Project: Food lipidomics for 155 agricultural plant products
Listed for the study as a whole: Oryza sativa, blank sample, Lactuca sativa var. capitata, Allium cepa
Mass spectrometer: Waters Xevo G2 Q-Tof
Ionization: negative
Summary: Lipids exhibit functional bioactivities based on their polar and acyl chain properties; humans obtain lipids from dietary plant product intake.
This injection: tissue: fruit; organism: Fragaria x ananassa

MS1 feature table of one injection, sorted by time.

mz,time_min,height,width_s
214.877,13.91,1.2e2,2
174.953,13.91,3.2e2,1
182.951,13.91,1.2e2,3
148.052,13.91,2.3e2,2
160.844,13.91,2.1e2,2
182.837,13.91,1.5e2,3
220.856,13.92,3.0e2,1
182.923,13.92,1.8e2,4
106.040,13.92,1.8e2,4
318.720,13.92,1.5e2,4
195.812,13.92,2.3e2,4
257.818,13.93,3.8e2,1
278.741,13.93,2.1e2,2
189.859,13.93,1.6e2,4
132.868,13.93,4.4e2,4
107.024,13.93,2.0e2,7
144.883,13.94,2.8e2,1
322.718,13.94,2.6e2,1
187.855,13.94,2.0e2,2
134.037,13.94,1.9e2,2
187.865,13.96,2.2e2,2
206.974,13.96,1.7e2,2
219.846,13.96,4.4e2,4
255.817,13.97,1.2e2,2
303.942,13.97,1.3e2,2
121.041,13.98,1.7e2,2
115.006,13.98,1.4e2,3
169.881,13.98,2.0e2,2
278.741,13.98,1.9e2,2
199.940,13.98,1.1e2,1
187.861,13.98,2.7e2,2
123.058,13.98,1.6e2,2
255.823,13.99,1.8e2,4
221.840,13.99,4.1e2,5
160.841,13.99,2.0e2,4
189.856,13.99,1.5e2,2
167.835,14.02,1.0e2,4
144.883,14.02,1.0e2,2
162.839,14.02,3.0e2,2
189.862,14.02,2.8e2,2
145.051,14.03,1.3e2,3
115.007,14.03,1.1e2,2
144.880,14.04,2.6e2,2
206.975,14.04,2.4e2,2
111.010,14.04,2.4e2,1
148.049,14.04,1.9e2,3
182.926,14.04,1.8e2,4
199.800,14.04,1.8e2,3
124.050,14.04,1.2e2,2
155.950,14.05,1.1e2,3
324.707,14.05,2.2e2,3
187.862,14.05,1.5e2,2
195.810,14.05,2.6e2,6
174.956,14.05,2.2e2,2
170.038,14.05,1.2e2,2
221.842,14.06,3.0e2,4
180.923,14.06,1.7e2,2
100.933,14.06,1.1e2,5
320.717,14.06,4.2e2,1
107.023,14.06,1.3e2,2
102.950,14.07,1.8e2,2
182.922,14.07,1.6e2,2
133.016,14.07,1.3e2,2
263.888,14.07,1.6e2,3
160.846,14.08,1.8e2,3
178.980,14.09,3.8e2,1
187.937,14.09,1.4e2,2
141.020,14.09,9.1e1,2
144.882,14.10,2.7e2,5
141.869,14.10,1.7e2,2
322.717,14.10,4.1e2,6
148.053,14.10,2.9e2,1
199.810,14.10,2.4e2,2
130.043,14.12,1.2e2,3
261.892,14.12,1.1e2,2
109.040,14.12,4.1e2,1
107.027,14.12,1.5e2,2
187.860,14.12,1.4e2,5
125.875,14.12,1.2e2,2
132.870,14.13,2.5e2,4
100.932,14.13,1.6e2,2
210.951,14.15,4.1e2,3
134.864,14.15,4.0e2,7
197.808,14.15,2.6e2,6
134.039,14.15,1.6e2,2
182.834,14.16,3.0e2,2
107.024,14.16,2.7e2,1
178.977,14.16,1.6e2,2
132.865,14.17,4.9e2,2
195.813,14.17,2.7e2,3
255.824,14.17,2.8e2,2
121.039,14.17,1.5e2,3
143.869,14.17,1.3e2,2
318.715,14.18,1.3e2,2
129.016,14.18,1.2e2,3
137.011,14.19,1.3e2,3
100.933,14.19,1.8e2,4
341.045,14.19,1.2e2,2
124.052,14.19,9.7e1,2
206.971,14.20,2.0e2,2
180.921,14.20,3.2e2,2
144.882,14.20,2.8e2,3
189.856,14.21,1.4e2,1
197.805,14.22,2.6e2,2
134.868,14.22,2.2e2,4
180.921,14.22,2.8e2,1
234.764,14.23,3.4e2,2
206.972,14.23,2.4e2,2
120.055,14.23,1.2e2,2
133.013,14.24,2.0e2,2
136.050,14.24,1.8e2,2
102.949,14.24,9.3e1,2
107.027,14.25,2.3e2,2
197.809,14.25,2.9e2,2
132.872,14.25,2.4e2,2
115.004,14.25,2.0e2,4
199.808,14.25,1.5e2,2
168.883,14.26,9.3e1,2
136.864,14.26,1.3e2,7
111.009,14.26,1.3e2,3
303.938,14.27,1.5e2,5
206.976,14.27,1.5e2,3
324.710,14.27,3.0e2,2
210.952,14.27,3.0e2,4
119.025,14.27,2.0e2,2
259.817,14.27,1.4e2,2
195.811,14.27,3.2e2,9
110.037,14.27,1.3e2,4
322.715,14.28,4.0e2,1
141.866,14.28,1.0e2,2
178.973,14.29,2.4e2,2
255.823,14.29,2.1e2,2
106.043,14.29,1.3e2,1
168.887,14.30,2.1e2,2
122.038,14.30,1.7e2,3
125.876,14.30,2.7e2,3
162.840,14.30,2.0e2,4
187.862,14.30,1.5e2,2
148.051,14.30,1.2e2,2
191.018,14.31,4.8e2,2
187.864,14.31,2.2e2,2
199.810,14.31,1.5e2,2
130.043,14.31,2.9e2,2
278.733,14.31,1.1e2,3
109.037,14.32,3.9e2,2
318.719,14.32,1.1e2,2
134.866,14.33,3.4e2,1
197.807,14.33,3.1e2,3
133.015,14.33,2.6e2,2
320.723,14.35,2.6e2,1
162.836,14.35,1.5e2,2
145.927,14.35,1.3e2,3
182.921,14.35,9.8e1,3
124.051,14.36,2.6e2,2
278.741,14.36,1.4e2,2
162.843,14.36,3.0e2,4
142.882,14.36,2.8e2,4
134.870,14.36,2.0e2,2
168.889,14.36,1.3e2,4
313.056,14.37,3.8e2,2
160.846,14.37,2.0e2,4
320.718,14.38,2.9e2,2
189.857,14.38,2.6e2,4
132.866,14.38,2.3e2,4
164.834,14.39,1.5e2,1
134.865,14.40,2.8e2,5
187.859,14.40,1.4e2,4
195.815,14.41,3.7e2,2
136.042,14.41,1.4e2,2
263.890,14.41,1.1e2,3
133.008,14.41,1.2e2,2
174.959,14.41,1.1e2,2
123.052,14.41,1.0e2,2
199.808,14.41,2.4e2,2
180.927,14.41,8.8e1,2
322.714,14.42,3.0e2,4
313.053,14.42,1.6e2,2
106.042,14.44,1.5e2,4
141.874,14.44,1.1e2,2
206.975,14.44,1.7e2,3
243.901,14.44,1.3e2,1
136.863,14.44,1.0e2,3
144.882,14.44,2.2e2,2
142.881,14.44,1.5e2,2
182.837,14.44,1.3e2,3
252.998,14.45,2.3e2,2
191.018,14.46,3.6e2,2
257.819,14.46,2.9e2,2
322.717,14.46,2.7e2,3
318.718,14.46,2.1e2,2
281.912,14.46,1.4e2,2
107.029,14.48,1.6e2,2
132.869,14.48,3.4e2,4
148.049,14.49,4.2e2,1
141.869,14.49,3.3e2,2
